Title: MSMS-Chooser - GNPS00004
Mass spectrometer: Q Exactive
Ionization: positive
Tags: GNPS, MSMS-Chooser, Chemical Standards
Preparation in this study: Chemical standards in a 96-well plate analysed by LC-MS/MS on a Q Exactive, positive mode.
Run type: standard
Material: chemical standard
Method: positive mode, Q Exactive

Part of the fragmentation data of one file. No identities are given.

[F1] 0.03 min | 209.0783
>40%: m/z 209.0787
<10%: m/z 57.0707 / 84.9602 / 86.0971 / 100.1126 / 107.0865 / 135.0806 / 153.0915 / 167.1072 / 191.0685

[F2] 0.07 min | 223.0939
>40%: m/z 223.0943
10-40%: m/z 84.9604 / 163.0734 / 191.1047
<10%: m/z 84.0816 / 89.8834 / 109.1016 / 123.1169 / 158.9727 / 205.0840

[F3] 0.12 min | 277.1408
>40%: m/z 277.1413
10-40%: m/z 262.9287
<10%: m/z 55.9328 / 62.0348 / 95.0861 / 103.9999 / 112.9517 / 129.0422 / 235.1692 / 263.0632

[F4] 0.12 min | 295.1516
>40%: m/z 295.1520
10-40%: m/z 123.0422 / 133.0654 / 226.8937 / 235.1307 / 237.1100 / 254.8893 / 266.8939 / 277.1417
<10%: m/z 84.9605

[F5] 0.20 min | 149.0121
>40%: m/z 84.9604
10-40%: m/z 102.9708 / 121.0288
<10%: m/z 120.9812

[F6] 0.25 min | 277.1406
>40%: m/z 277.1413
<10%: m/z 65.9275 / 102.9215 / 110.8867 / 128.0845 / 129.1028 / 188.8501 / 240.0664 / 259.9570 / 262.9286
